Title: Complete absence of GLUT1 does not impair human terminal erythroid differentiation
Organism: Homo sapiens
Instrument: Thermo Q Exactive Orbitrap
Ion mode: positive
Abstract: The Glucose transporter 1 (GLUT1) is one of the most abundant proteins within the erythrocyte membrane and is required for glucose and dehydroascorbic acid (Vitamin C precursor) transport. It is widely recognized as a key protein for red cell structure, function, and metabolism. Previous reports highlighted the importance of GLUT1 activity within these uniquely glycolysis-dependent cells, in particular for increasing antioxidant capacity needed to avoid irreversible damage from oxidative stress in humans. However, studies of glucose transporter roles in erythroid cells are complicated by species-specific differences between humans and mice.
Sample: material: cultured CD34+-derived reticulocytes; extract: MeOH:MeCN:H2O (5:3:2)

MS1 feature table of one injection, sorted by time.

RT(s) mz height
227 119.0256 1.4e5
227 120.9688 1.3e5
227 276.6333 1.2e5
227 74.9384 1.2e5
227 130.9330 1.1e5
227 183.9618 1.0e5
227 71.9910 1.0e5
227 184.0016 9.8e4
227 271.8939 9.8e4
227 97.9540 9.1e4
227 69.4946 8.2e4
227 302.8969 7.4e4
227 102.5328 6.6e4
227 217.9790 2.5e5
227 82.0229 2.4e5
227 135.9274 2.3e5
227 267.6465 1.5e5
227 275.6327 1.3e5
227 93.0057 1.2e5
227 288.1597 1.1e5
227 175.9539 1.1e5
227 219.9756 9.9e4
228 157.9884 2.4e5
228 151.9797 1.8e5
228 779.6087 1.7e5
228 102.5090 1.6e5
228 322.8826 1.5e5
228 203.0214 1.5e5
228 108.5233 1.1e5
228 138.9566 1.0e5
228 83.0381 9.8e4
228 164.9908 8.9e4
228 857.3682 8.5e4
228 181.9775 8.0e4
228 199.0004 6.4e4
228 116.9622 2.3e5
228 147.9933 1.3e5
228 385.7475 1.1e5
228 144.0654 8.7e4
228 97.9918 7.9e4
228 108.5249 1.0e5
229 332.9105 7.7e4
229 288.6404 1.9e5
229 419.2490 1.2e5
229 281.8561 1.1e5
229 78.5000 1.0e5
229 74.0343 9.0e4
229 89.0034 8.7e4
229 341.9233 7.4e4
229 157.0058 5.9e4
229 522.3548 1.8e5
229 256.9155 1.3e5
229 289.6409 7.2e4
229 313.9052 5.6e4
230 69.4952 1.7e5
230 779.7904 1.1e5
230 285.9103 9.7e4
230 381.2588 8.4e4
230 312.8541 7.8e4
230 92.0375 6.9e4
230 160.9490 2.3e5
230 153.9823 1.7e5
230 245.8793 1.4e5
230 115.0157 6.1e4
230 258.9109 5.4e4
230 286.9056 1.8e5
230 159.9826 7.9e4
230 241.0016 7.6e4
230 266.9377 6.9e4
231 254.9150 2.3e5
231 116.0709 2.0e5
231 179.9853 1.4e5
231 192.9638 9.4e4
231 179.9906 7.9e4
231 227.9825 6.5e4
231 281.9135 5.4e4
231 315.8839 8.9e4
231 243.0020 8.5e4
231 225.9113 7.9e4
231 69.0456 6.3e4
231 173.9563 1.4e5
231 249.9129 1.3e5
231 166.9829 9.0e4
231 279.1587 4.5e4
232 270.8862 1.8e5
232 354.8402 8.9e4
232 272.8808 7.5e4
232 215.9793 2.2e5
232 213.8887 1.6e5
232 200.8573 9.3e4
232 857.4681 9.1e4
232 857.6693 8.1e4
232 377.7847 5.9e4
232 134.9284 5.8e4
233 267.8310 1.1e5
233 101.0965 8.4e4
233 341.8087 6.6e4
233 120.9652 6.5e4
233 234.0969 6.2e4
233 132.0036 6.1e4
